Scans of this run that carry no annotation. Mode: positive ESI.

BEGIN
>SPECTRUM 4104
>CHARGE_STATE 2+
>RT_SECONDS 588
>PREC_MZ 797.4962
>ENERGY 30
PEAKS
113.0598, 5
117.0909, 9
124.0805, 8
131.0701, 8
133.0857, 100
134.0890, 5
155.0990, 4
175.0965, 6
177.1120, 34
199.1250, 5
207.6391, 5
221.1382, 12
229.6512, 10
243.1513, 5
251.6645, 10
265.1643, 3
273.6775, 8
283.1747, 5
295.6917, 4
780.4710, 3
788.9841, 28
789.4850, 22
789.9822, 5
797.4971, 66
1136.7026, 3
1180.7223, 4
1224.7571, 4
1312.7985, 3
END

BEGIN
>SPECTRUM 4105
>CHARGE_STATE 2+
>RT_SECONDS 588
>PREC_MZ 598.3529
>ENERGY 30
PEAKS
87.0441, 63
89.0597, 99
102.0674, 9
103.0388, 80
103.0753, 6
117.0546, 8
117.0907, 11
124.0807, 4
131.0698, 12
133.0857, 59
147.0654, 18
161.0813, 4
175.0965, 5
177.1118, 17
191.0915, 10
205.1074, 11
221.1374, 6
243.6485, 12
249.1328, 5
258.6535, 4
265.6634, 11
287.6751, 6
575.8416, 6
580.8352, 17
581.3376, 9
589.8399, 6
598.3538, 100
886.5300, 4
END

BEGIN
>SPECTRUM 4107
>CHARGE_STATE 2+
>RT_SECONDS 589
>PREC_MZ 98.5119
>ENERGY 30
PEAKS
50.4792, 6
55.0548, 12
56.9427, 8
57.9352, 16
61.6423, 7
64.6350, 7
67.8599, 53
70.0657, 14
71.0497, 14
72.9373, 10
79.0545, 36
81.0701, 100
87.0043, 19
88.3402, 6
111.9556, 6
113.9633, 24
131.9743, 14
154.9906, 7
192.3487, 6
END

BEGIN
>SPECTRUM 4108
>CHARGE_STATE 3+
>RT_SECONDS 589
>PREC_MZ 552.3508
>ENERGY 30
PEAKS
117.0911, 6
124.0805, 13
131.0700, 8
133.0859, 100
134.0892, 6
146.0939, 8
155.0991, 14
164.1044, 4
175.0969, 6
177.1122, 47
199.1255, 15
207.6385, 7
221.1387, 27
229.6515, 11
243.1511, 10
251.6644, 12
265.1645, 7
270.8399, 6
273.6775, 7
283.1740, 4
285.5151, 5
295.6909, 7
526.6598, 6
541.0003, 8
541.3356, 7
546.6780, 10
547.0134, 7
784.4889, 4
END

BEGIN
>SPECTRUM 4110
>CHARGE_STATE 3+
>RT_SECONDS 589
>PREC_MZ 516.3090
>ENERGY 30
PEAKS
109.0569, 4
117.0911, 7
124.0807, 16
129.0547, 7
131.0703, 13
133.0859, 100
134.0893, 6
146.0941, 8
147.0653, 6
153.0834, 3
155.0992, 11
164.1044, 3
175.0965, 8
177.1121, 53
178.1158, 3
191.0914, 4
199.1251, 19
219.1223, 3
221.1386, 29
221.6407, 4
229.6511, 6
235.1173, 4
239.1491, 3
243.1512, 12
243.6536, 3
251.6644, 4
265.1645, 8
283.1751, 5
END

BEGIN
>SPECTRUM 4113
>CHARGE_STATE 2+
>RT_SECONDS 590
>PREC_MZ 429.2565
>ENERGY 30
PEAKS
67.9051, 6
73.0288, 100
87.0441, 5
89.0597, 37
117.0544, 3
133.0858, 17
177.1117, 7
205.1070, 4
221.1380, 4
384.2354, 12
384.7361, 4
392.7484, 6
END

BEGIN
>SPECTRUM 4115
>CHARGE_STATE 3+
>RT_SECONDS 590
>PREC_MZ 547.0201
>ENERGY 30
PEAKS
117.0909, 7
124.0805, 11
131.0701, 6
133.0858, 100
134.0891, 7
146.0938, 4
155.0989, 10
168.1068, 4
175.0967, 5
177.1121, 48
178.1152, 4
199.1251, 19
207.6385, 7
221.1384, 31
229.6520, 10
239.1490, 4
243.1509, 12
243.6530, 4
251.6653, 8
265.1646, 9
273.6777, 7
283.1752, 5
285.5147, 5
295.6903, 4
723.4431, 5
788.9879, 5
797.4990, 8
798.0017, 5
END

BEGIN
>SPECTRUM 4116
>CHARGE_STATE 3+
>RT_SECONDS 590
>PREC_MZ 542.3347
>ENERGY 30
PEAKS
117.0909, 8
124.0805, 13
129.0544, 10
131.0702, 15
133.0857, 100
134.0889, 8
147.0652, 10
153.0833, 5
155.0989, 10
175.0965, 8
177.1120, 48
191.0914, 7
199.1255, 12
207.6389, 6
219.1227, 5
221.1384, 26
221.6402, 6
229.6515, 7
243.1514, 10
251.6651, 11
265.1647, 9
283.1747, 6
285.5161, 5
524.9837, 8
525.3140, 8
530.6584, 11
530.9915, 14
531.3233, 9
END

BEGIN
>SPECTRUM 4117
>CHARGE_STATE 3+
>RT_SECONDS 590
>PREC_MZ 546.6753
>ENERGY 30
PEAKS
117.0909, 7
124.0806, 11
131.0702, 7
133.0858, 100
134.0889, 4
146.0936, 6
155.0990, 10
175.0963, 4
177.1120, 49
199.1250, 20
207.6384, 8
221.1383, 35
229.6515, 12
239.1485, 4
243.1512, 11
251.6646, 8
265.1647, 8
270.8407, 4
273.6780, 6
283.1736, 5
309.1907, 4
327.2006, 4
397.2424, 3
679.4146, 4
723.4421, 4
788.9828, 4
797.4913, 5
797.9961, 5
END

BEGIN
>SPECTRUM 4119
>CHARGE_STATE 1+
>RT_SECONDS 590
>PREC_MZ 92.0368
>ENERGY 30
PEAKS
52.0189, 52
52.1460, 14
64.2501, 14
66.1405, 13
67.8676, 20
67.8715, 100
89.0020, 31
END

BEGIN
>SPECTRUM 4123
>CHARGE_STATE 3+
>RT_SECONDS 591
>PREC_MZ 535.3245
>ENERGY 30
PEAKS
117.0909, 6
124.0807, 19
131.0701, 7
133.0858, 100
134.0892, 5
146.0937, 11
153.5991, 3
155.0988, 17
155.6008, 4
164.1044, 5
168.1067, 4
175.0962, 3
175.6119, 3
177.1120, 54
199.1250, 21
199.6271, 4
221.1382, 25
221.6399, 4
243.1519, 7
265.1644, 4
283.1748, 5
327.2011, 4
END

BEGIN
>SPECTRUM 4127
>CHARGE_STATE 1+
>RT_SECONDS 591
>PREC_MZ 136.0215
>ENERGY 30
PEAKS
68.2865, 100
84.1911, 27
85.3190, 20
97.4214, 41
97.4267, 43
102.8482, 25
116.0543, 20
121.7320, 24
136.0214, 91
END

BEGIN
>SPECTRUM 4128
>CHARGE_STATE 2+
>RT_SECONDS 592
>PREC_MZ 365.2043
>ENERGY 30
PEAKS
67.8942, 18
88.0232, 13
89.0597, 42
97.4249, 10
110.0361, 100
110.5376, 6
133.0853, 17
149.0234, 9
154.0623, 4
176.0759, 4
193.0494, 21
195.1225, 14
207.0937, 5
229.1067, 12
237.0763, 13
251.1200, 62
251.6224, 12
273.1324, 13
281.1012, 23
282.1050, 5
325.1273, 28
326.1313, 4
348.1776, 20
348.6783, 4
369.1532, 21
413.1790, 6
417.1090, 4
457.2040, 4
END

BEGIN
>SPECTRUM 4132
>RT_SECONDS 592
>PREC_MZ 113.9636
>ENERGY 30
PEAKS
85.2625, 23
87.9250, 19
89.6687, 20
97.4196, 44
97.4265, 100
98.4360, 20
END

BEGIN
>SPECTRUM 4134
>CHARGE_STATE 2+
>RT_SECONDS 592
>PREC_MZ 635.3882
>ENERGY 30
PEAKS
89.0597, 100
102.0675, 8
113.0596, 3
117.0544, 4
117.0910, 7
124.0807, 5
131.0699, 6
133.0857, 69
146.0938, 4
175.0965, 3
177.1120, 29
199.1253, 3
205.1070, 8
207.6385, 4
221.1387, 10
229.6516, 8
243.1523, 3
249.1329, 3
251.6640, 5
265.1647, 4
265.6617, 3
273.6776, 4
612.8804, 11
626.8771, 16
627.3823, 6
635.3911, 41
END

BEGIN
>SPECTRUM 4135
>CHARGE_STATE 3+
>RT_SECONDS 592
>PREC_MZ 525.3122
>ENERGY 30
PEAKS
109.0571, 11
113.0592, 4
117.0910, 8
124.0805, 14
129.0544, 19
131.0701, 14
133.0857, 100
134.0887, 4
146.0936, 13
153.0837, 8
155.0989, 17
164.1040, 4
168.1070, 6
175.0964, 14
177.1120, 56
184.1020, 4
190.1201, 4
191.0911, 4
197.1094, 5
199.1251, 22
199.6274, 5
219.1223, 4
221.1384, 27
239.1489, 3
243.1518, 10
265.1647, 7
283.1750, 8
327.2014, 4
END

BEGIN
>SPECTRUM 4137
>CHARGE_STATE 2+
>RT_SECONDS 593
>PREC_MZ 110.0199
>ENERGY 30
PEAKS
53.6853, 23
55.4251, 22
63.7069, 23
67.0982, 26
79.6105, 25
97.4205, 73
97.4273, 100
115.2471, 24
140.4682, 23
149.8247, 27
155.2326, 26
171.4643, 29
END

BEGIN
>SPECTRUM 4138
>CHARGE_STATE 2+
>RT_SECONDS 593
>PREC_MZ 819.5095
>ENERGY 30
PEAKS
113.0592, 5
117.0909, 7
124.0805, 8
131.0703, 8
133.0857, 100
134.0890, 7
146.0934, 4
155.0987, 6
175.0965, 6
177.1119, 38
199.1254, 6
207.6390, 7
221.1383, 16
229.6517, 8
239.1493, 4
243.1511, 8
251.6645, 8
273.6776, 7
283.1748, 5
295.6906, 4
810.9957, 30
811.4979, 29
811.9991, 8
819.5101, 66
1180.7257, 4
1224.7440, 4
1312.8087, 4
1357.8270, 4
END

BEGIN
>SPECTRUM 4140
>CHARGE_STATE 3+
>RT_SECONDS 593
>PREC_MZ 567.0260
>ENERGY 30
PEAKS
117.0912, 7
124.0807, 12
131.0701, 7
133.0858, 100
134.0892, 5
146.0937, 8
155.0989, 11
175.0966, 6
177.1121, 49
199.1250, 19
207.6388, 6
221.1386, 25
221.6403, 6
229.6518, 13
243.1513, 17
251.6648, 12
265.1642, 9
270.8397, 5
273.6781, 8
283.1755, 7
295.6908, 5
546.6754, 5
555.6743, 7
556.0099, 8
561.3519, 15
561.6877, 12
562.0228, 5
709.4418, 4
END

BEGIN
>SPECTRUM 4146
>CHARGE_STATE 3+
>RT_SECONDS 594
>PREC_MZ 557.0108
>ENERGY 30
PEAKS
117.0908, 6
124.0806, 12
129.0545, 10
131.0703, 13
133.0858, 100
134.0893, 7
146.0936, 6
147.0650, 13
153.0835, 6
155.0989, 7
175.0964, 7
177.1122, 51
191.0916, 8
199.1254, 15
221.1385, 23
221.6408, 6
229.6526, 7
243.1510, 8
251.6650, 6
258.6553, 6
265.1640, 9
283.1743, 6
285.5149, 6
539.6568, 8
539.9924, 7
545.3335, 9
545.6649, 9
557.0161, 5
END

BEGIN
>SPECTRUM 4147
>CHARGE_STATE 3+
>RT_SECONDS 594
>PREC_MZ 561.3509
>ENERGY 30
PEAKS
117.0909, 8
124.0806, 12
131.0702, 9
133.0858, 100
134.0891, 5
146.0938, 6
155.0990, 10
164.1044, 4
175.0969, 6
177.1121, 58
178.1157, 4
199.1252, 24
207.6389, 5
221.1385, 36
221.6409, 5
229.6518, 14
243.1514, 14
243.6533, 4
251.6646, 9
265.1651, 10
273.6780, 7
283.1747, 6
295.6918, 4
309.1910, 5
353.2181, 5
397.2444, 4
819.5099, 6
820.0043, 6
END

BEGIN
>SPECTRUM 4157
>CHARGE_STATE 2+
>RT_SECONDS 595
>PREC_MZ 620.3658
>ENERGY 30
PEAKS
87.0440, 49
89.0597, 100
97.4277, 5
102.0675, 8
103.0389, 59
117.0544, 8
117.0909, 8
131.0702, 10
133.0857, 69
147.0652, 9
175.0969, 5
177.1117, 24
191.0917, 7
205.1077, 14
219.0860, 5
221.1383, 12
229.6514, 5
235.1179, 5
243.6497, 7
251.6653, 7
280.6673, 5
373.1761, 9
464.2178, 8
589.3013, 9
597.8546, 5
602.8467, 8
611.8553, 9
620.3661, 63
END

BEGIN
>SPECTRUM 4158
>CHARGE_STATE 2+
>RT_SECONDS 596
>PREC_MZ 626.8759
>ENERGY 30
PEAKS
87.0440, 21
89.0597, 100
102.0674, 5
117.0546, 7
117.0909, 9
131.0700, 7
133.0857, 82
155.0992, 3
161.0804, 5
177.1120, 30
199.1251, 10
205.1071, 16
207.6370, 5
221.1382, 22
221.6374, 5
229.1547, 5
229.6512, 6
239.1488, 3
243.1513, 9
243.6493, 8
249.1336, 5
251.6645, 6
265.1647, 5
265.6633, 4
283.1753, 4
353.2186, 4
900.5389, 3
916.5630, 3
END

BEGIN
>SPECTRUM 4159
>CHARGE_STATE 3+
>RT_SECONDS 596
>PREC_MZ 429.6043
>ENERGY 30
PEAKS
89.0597, 100
102.0674, 19
117.0545, 11
117.0909, 7
124.0805, 8
131.0699, 5
133.0857, 94
134.0892, 5
146.0937, 5
155.0985, 13
177.1120, 49
199.1248, 19
205.1069, 11
207.6385, 5
221.1383, 32
221.6382, 7
229.6519, 11
243.1514, 12
243.6496, 7
251.6651, 6
265.1641, 7
283.1753, 6
408.9215, 9
409.2559, 4
503.3080, 4
547.3310, 8
591.3587, 5
635.3848, 10
END

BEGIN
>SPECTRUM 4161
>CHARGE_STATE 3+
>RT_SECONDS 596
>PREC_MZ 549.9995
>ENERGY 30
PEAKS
117.0908, 7
124.0805, 20
131.0700, 7
133.0857, 100
134.0890, 4
146.0936, 12
155.0988, 20
155.6007, 4
164.1041, 7
168.1066, 7
175.0964, 5
177.1120, 63
177.6137, 3
199.1251, 27
199.6265, 5
221.1383, 29
221.6400, 5
239.1487, 3
243.1513, 9
265.1647, 5
283.1751, 7
327.2015, 4
END

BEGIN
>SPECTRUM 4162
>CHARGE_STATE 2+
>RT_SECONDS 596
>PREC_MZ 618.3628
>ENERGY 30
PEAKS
87.0441, 26
89.0597, 100
97.4216, 4
102.0675, 16
117.0543, 5
117.0910, 8
124.0808, 11
131.0703, 5
133.0857, 83
146.0936, 5
155.0986, 10
164.1044, 5
175.0964, 6
177.1119, 44
199.1251, 20
199.6268, 4
205.1071, 8
221.1384, 28
243.1507, 10
265.1642, 5
283.1753, 6
END

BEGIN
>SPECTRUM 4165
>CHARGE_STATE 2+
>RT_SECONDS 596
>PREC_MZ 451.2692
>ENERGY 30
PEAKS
73.0288, 100
87.0441, 7
89.0597, 31
110.0711, 7
133.0857, 21
177.1118, 7
205.1067, 4
221.1379, 3
406.2475, 6
406.7493, 3
414.7618, 5
451.2683, 9
END

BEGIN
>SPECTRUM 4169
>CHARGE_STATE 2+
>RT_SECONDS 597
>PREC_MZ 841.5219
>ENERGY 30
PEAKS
117.0907, 6
124.0803, 5
131.0703, 9
133.0859, 100
134.0890, 4
175.0968, 5
177.1120, 34
199.1255, 7
207.6381, 6
221.1385, 18
229.6520, 8
243.1524, 4
251.6654, 11
265.1647, 3
273.6779, 7
283.1754, 6
295.6915, 4
353.2171, 4
833.0114, 35
833.5123, 24
834.0103, 6
841.5240, 80
1136.7034, 4
1268.7776, 4
1356.8339, 5
END

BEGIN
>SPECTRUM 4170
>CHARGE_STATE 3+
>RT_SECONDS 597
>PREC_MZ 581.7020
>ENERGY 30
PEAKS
124.0805, 14
131.0703, 10
133.0858, 100
146.0938, 10
155.0988, 9
177.1121, 53
199.1252, 19
207.6385, 9
221.1385, 30
229.6516, 13
243.1515, 18
251.6646, 13
265.1644, 12
270.8393, 6
273.6779, 10
283.1749, 8
285.5156, 10
295.6910, 8
353.2167, 6
570.3532, 11
570.6888, 9
576.0270, 14
576.3607, 11
576.6985, 6
581.7015, 5
731.4581, 5
753.4745, 5
767.4687, 5
END

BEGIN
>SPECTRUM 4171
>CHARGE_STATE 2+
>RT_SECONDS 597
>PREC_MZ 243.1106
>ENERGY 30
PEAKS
55.0549, 13
57.0705, 21
58.9956, 83
67.0549, 6
69.0704, 35
71.0859, 11
73.0291, 5
76.0221, 6
81.0703, 11
86.9900, 100
88.0393, 64
91.0541, 7
93.0701, 9
95.0855, 11
97.0106, 11
105.0006, 64
123.0262, 6
135.0264, 8
149.0418, 7
155.0853, 6
164.0530, 7
190.0686, 8
203.0892, 6
217.1038, 5
236.0744, 9
259.1503, 8
276.1047, 5
346.1843, 17
END

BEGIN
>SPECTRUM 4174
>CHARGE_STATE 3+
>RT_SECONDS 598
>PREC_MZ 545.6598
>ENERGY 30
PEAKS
117.0909, 10
124.0806, 13
129.0545, 7
131.0702, 14
133.0858, 100
146.0934, 5
147.0646, 5
153.0832, 4
155.0987, 10
156.0767, 43
168.1065, 4
175.0965, 9
177.1120, 47
191.0907, 4
199.1252, 18
206.1143, 4
207.6386, 5
221.1385, 26
228.1277, 5
235.1181, 5
239.1485, 6
243.1517, 9
265.1639, 7
337.2519, 7
492.3219, 17
510.3319, 22
528.3428, 18
529.3622, 7
END

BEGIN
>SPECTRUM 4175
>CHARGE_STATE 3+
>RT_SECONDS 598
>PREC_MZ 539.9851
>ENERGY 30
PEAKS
117.0909, 7
124.0806, 15
129.0544, 9
131.0700, 13
133.0858, 100
134.0891, 5
146.0938, 14
147.0652, 4
153.0834, 6
155.0989, 19
164.1044, 6
168.1068, 7
175.0964, 10
177.1121, 60
184.1020, 3
190.1200, 4
191.0915, 4
199.1251, 22
199.6263, 4
206.1150, 4
221.1385, 24
228.1283, 4
235.1180, 4
239.1488, 4
243.1510, 7
250.1409, 3
265.1650, 6
283.1748, 6
END

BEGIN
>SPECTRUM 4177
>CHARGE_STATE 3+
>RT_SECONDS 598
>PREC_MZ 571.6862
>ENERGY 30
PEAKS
124.0804, 11
129.0545, 9
131.0702, 14
133.0858, 100
134.0887, 6
147.0651, 11
155.0989, 8
175.0962, 10
177.1120, 42
191.0902, 7
199.1254, 13
207.6385, 7
221.1383, 22
221.6396, 6
229.6514, 10
235.1174, 5
243.1516, 9
251.6647, 8
258.6538, 6
265.1642, 6
273.6775, 7
355.2628, 6
554.3322, 8
554.6662, 7
560.0074, 15
560.3392, 11
560.6782, 7
571.6865, 6
END

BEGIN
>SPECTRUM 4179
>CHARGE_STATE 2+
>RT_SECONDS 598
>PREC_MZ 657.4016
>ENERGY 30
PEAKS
102.0675, 8
117.0544, 10
117.0911, 10
124.0809, 7
131.0702, 7
133.0858, 100
155.0989, 5
175.0966, 5
177.1119, 38
199.1257, 5
205.1072, 21
221.1387, 16
221.6374, 5
229.6519, 11
243.1513, 9
243.6499, 6
249.1339, 6
251.6644, 15
265.1647, 6
265.6612, 8
273.6779, 9
295.6903, 5
634.8913, 17
635.3938, 6
648.8885, 28
649.3905, 13
657.4036, 94
1004.6159, 5
END

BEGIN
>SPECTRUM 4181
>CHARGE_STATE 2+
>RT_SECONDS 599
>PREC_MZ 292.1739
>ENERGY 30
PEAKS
59.0495, 6
60.0814, 6
67.0546, 3
67.8321, 21
81.0699, 5
85.0285, 25
95.0856, 5
97.4264, 9
101.0596, 100
114.1421, 3
119.0856, 3
133.1013, 5
144.1015, 4
162.1128, 3
168.6120, 4
187.6200, 3
222.6591, 4
284.1885, 3
END

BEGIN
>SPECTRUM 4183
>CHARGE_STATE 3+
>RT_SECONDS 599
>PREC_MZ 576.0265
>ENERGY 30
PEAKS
124.0805, 12
131.0702, 7
133.0858, 100
134.0893, 4
146.0936, 8
155.0990, 12
175.0962, 5
177.1120, 50
178.1152, 4
199.1251, 23
207.6386, 8
221.1384, 37
221.6394, 3
229.6518, 12
239.1490, 3
243.1512, 14
243.6532, 3
251.6646, 11
256.1651, 3
265.1642, 8
270.8392, 5
273.6775, 8
283.1748, 6
285.5144, 4
309.1906, 4
327.2012, 4
353.2169, 4
828.5098, 3
END

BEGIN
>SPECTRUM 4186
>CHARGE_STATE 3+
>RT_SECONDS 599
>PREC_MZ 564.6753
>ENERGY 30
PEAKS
117.0910, 7
124.0806, 19
131.0701, 7
133.0858, 100
134.0891, 4
146.0937, 13
155.0989, 19
164.1046, 7
168.1068, 7
175.0970, 5
177.1121, 61
178.1156, 4
190.1201, 3
199.1252, 27
199.6267, 5
221.1385, 29
221.6401, 3
239.1488, 3
243.1514, 9
265.1638, 5
283.1748, 7
327.2009, 4
END

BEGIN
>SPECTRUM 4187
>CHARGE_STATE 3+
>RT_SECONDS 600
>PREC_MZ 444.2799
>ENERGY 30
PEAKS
102.0674, 22
117.0544, 8
117.0908, 7
124.0805, 12
131.0700, 7
133.0857, 100
134.0891, 4
146.0936, 5
155.0990, 12
175.0964, 4
177.1120, 52
193.0494, 8
199.1252, 18
205.1066, 12
207.6385, 5
221.1382, 29
221.6382, 7
229.6519, 5
243.1518, 14
243.6507, 5
251.6647, 7
265.1636, 6
273.6771, 4
283.1751, 5
423.5984, 10
423.9304, 9
547.3311, 6
635.3876, 4
END

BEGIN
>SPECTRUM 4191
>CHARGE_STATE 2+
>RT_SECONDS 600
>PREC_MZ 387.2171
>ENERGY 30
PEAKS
88.0232, 10
89.0597, 47
97.4208, 5
97.4280, 3
110.0362, 100
110.5379, 9
133.0860, 15
149.0230, 6
154.0627, 3
176.0747, 8
193.0491, 17
195.1223, 7
229.1072, 8
237.0753, 14
239.1475, 6
251.1203, 19
251.6212, 5
273.1330, 42
273.6347, 8
281.1017, 22
281.6478, 3
295.1468, 5
325.1279, 28
326.1311, 4
369.1542, 17
370.1931, 16
370.6936, 8
413.1803, 6
END

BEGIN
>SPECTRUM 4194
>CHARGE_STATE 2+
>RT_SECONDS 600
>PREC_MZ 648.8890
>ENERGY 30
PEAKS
90.0630, 4
102.0674, 8
113.0596, 5
117.0546, 9
117.0908, 12
124.0804, 7
131.0701, 8
133.0857, 100
134.0890, 4
155.0990, 4
161.0805, 6
175.0970, 5
177.1121, 41
199.1253, 12
205.1070, 21
207.6388, 6
221.1385, 23
221.6366, 6
229.6519, 10
243.1516, 11
243.6501, 6
249.1323, 6
251.6645, 7
265.1638, 7
265.6624, 6
283.1764, 5
944.5585, 4
1004.6107, 4
END

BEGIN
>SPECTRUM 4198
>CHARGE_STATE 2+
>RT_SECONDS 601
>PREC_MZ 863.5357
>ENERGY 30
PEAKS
124.0802, 6
131.0699, 7
133.0857, 93
134.0890, 4
161.1172, 3
175.0964, 5
177.1121, 37
199.1250, 5
207.6388, 5
221.1387, 14
229.6516, 10
243.1514, 5
251.6634, 6
265.1644, 4
273.6766, 7
283.1740, 5
309.1898, 4
327.2010, 4
353.2160, 4
847.0122, 4
855.0236, 34
855.5247, 31
856.0261, 9
863.5363, 100
1092.6682, 4
1312.7939, 4
1400.8337, 3
1444.8809, 4
END

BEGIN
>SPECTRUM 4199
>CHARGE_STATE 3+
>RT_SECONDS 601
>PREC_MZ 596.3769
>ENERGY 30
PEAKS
124.0806, 14
131.0702, 7
133.0858, 100
146.0934, 6
155.0989, 9
175.0965, 5
177.1120, 49
199.1251, 17
207.6385, 10
221.1385, 29
229.6517, 13
243.1510, 14
251.6645, 11
265.1644, 8
273.6774, 10
283.1742, 6
285.5150, 5
295.6913, 5
585.0275, 8
585.3605, 5
590.7025, 17
591.0354, 11
591.3703, 5
596.3798, 5
731.4604, 5
753.4696, 5
775.4786, 7
872.5428, 5
END

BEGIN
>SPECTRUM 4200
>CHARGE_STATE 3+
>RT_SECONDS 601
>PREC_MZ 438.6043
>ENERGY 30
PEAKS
97.4253, 9
102.0674, 20
117.0545, 6
117.0908, 4
124.0804, 12
131.0703, 7
133.0858, 100
134.0893, 5
146.0933, 9
149.0236, 4
155.0989, 14
164.1042, 7
175.0964, 5
177.1120, 50
193.0493, 6
199.1250, 20
205.1071, 9
207.6386, 4
221.1386, 21
221.6397, 4
229.6512, 5
239.1483, 4
243.1513, 12
243.6503, 6
265.1645, 9
283.1754, 7
459.2817, 4
547.3360, 5
END

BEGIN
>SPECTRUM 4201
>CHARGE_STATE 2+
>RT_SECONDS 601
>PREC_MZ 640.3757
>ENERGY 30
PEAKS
89.0597, 100
102.0674, 14
113.0597, 4
117.0544, 3
117.0911, 7
124.0805, 11
131.0702, 8
133.0858, 86
134.0889, 4
146.0938, 5
155.0990, 12
168.1063, 4
175.0962, 5
177.1119, 44
199.1253, 23
199.6262, 3
205.1075, 10
221.1386, 22
221.6405, 3
243.1511, 10
265.1644, 5
283.1733, 4
END

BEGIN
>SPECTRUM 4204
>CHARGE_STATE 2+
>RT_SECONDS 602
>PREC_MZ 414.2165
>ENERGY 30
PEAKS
68.1011, 4
73.0289, 6
87.0440, 11
88.0231, 5
89.0596, 59
110.0360, 16
133.0857, 34
149.0233, 33
151.0758, 3
177.1117, 11
193.0493, 70
194.0530, 7
221.1384, 3
237.0757, 100
238.0795, 10
281.1028, 4
END

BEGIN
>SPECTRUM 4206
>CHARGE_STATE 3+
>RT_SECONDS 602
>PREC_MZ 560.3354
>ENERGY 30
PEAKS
117.0910, 8
124.0806, 14
129.0543, 9
131.0700, 13
133.0857, 100
134.0891, 6
146.0934, 7
147.0651, 4
155.0990, 12
164.1039, 4
168.1057, 5
175.0963, 8
177.1120, 50
191.0912, 4
199.1251, 22
199.6266, 3
219.1228, 4
221.1384, 33
221.6398, 4
228.1281, 4
229.6523, 6
235.1176, 5
239.1483, 3
243.1514, 11
250.1413, 4
251.6651, 5
265.1647, 7
283.1746, 6
END

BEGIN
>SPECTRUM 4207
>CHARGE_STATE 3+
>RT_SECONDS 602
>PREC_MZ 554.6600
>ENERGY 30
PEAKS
117.0909, 7
124.0805, 21
129.0544, 10
131.0701, 13
133.0857, 100
134.0890, 5
146.0938, 12
147.0650, 5
153.0833, 4
153.5991, 3
155.0988, 16
162.0886, 3
164.1038, 5
168.1069, 7
175.0963, 10
177.1120, 61
177.6134, 3
184.1012, 4
199.1252, 24
199.6265, 5
219.1231, 3
221.1385, 26
228.1280, 4
235.1176, 3
239.1492, 3
243.1516, 10
265.1640, 4
283.1751, 8
END

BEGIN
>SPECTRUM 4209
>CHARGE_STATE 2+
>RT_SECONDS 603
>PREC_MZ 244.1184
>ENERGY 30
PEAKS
55.0184, 14
55.0549, 22
57.0706, 14
58.9956, 62
62.9904, 24
67.8146, 14
67.8185, 43
69.0704, 24
73.0288, 100
81.0700, 26
83.0856, 11
86.9900, 51
88.0395, 40
89.0056, 14
91.0542, 10
97.4210, 16
97.4275, 15
105.0003, 39
105.0697, 8
119.0856, 11
127.0215, 10
137.0419, 10
142.0264, 56
143.0341, 19
146.0566, 9
149.0339, 12
232.2063, 10
235.6051, 24
END

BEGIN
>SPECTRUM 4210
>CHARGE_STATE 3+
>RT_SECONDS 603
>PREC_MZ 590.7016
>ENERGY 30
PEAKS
124.0806, 12
131.0701, 7
133.0858, 100
134.0892, 5
146.0938, 3
155.0989, 7
175.0964, 5
177.1121, 51
178.1153, 3
199.1255, 15
199.6272, 5
207.6388, 8
221.1387, 27
221.6404, 7
229.6518, 9
239.1486, 3
243.1518, 11
243.6529, 3
251.6648, 10
256.1640, 3
265.1647, 7
270.8396, 3
273.6777, 7
283.1741, 6
327.2025, 4
343.1654, 23
353.2164, 4
END

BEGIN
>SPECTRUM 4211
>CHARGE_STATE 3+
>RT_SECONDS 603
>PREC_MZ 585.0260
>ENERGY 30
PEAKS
124.0806, 15
131.0702, 9
133.0858, 100
134.0894, 4
146.0938, 10
155.0990, 16
164.1043, 4
168.1064, 5
175.0967, 6
177.1121, 56
199.1252, 23
199.6270, 5
207.6387, 4
221.1385, 36
221.6405, 5
229.6519, 9
239.1497, 3
243.1516, 17
251.6647, 6
265.1646, 11
270.8411, 3
273.6787, 3
283.1751, 8
285.5164, 3
309.1928, 4
327.2010, 3
353.2161, 4
397.2419, 3
END

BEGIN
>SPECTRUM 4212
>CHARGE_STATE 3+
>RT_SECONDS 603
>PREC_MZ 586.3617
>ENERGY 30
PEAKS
124.0806, 12
129.0545, 10
131.0703, 15
133.0858, 100
134.0891, 8
146.0939, 7
147.0652, 13
155.0989, 9
175.0966, 11
177.1121, 49
191.0915, 9
199.1252, 15
221.1387, 23
229.6518, 9
243.1518, 10
251.6646, 8
258.6551, 6
265.1648, 10
273.6777, 8
280.6667, 5
300.1903, 5
569.0089, 12
569.3427, 7
574.6830, 22
575.0183, 14
575.3548, 6
581.0250, 5
586.3658, 10
END

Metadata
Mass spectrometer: Thermo Scientific Q Exactive Plus
Accession: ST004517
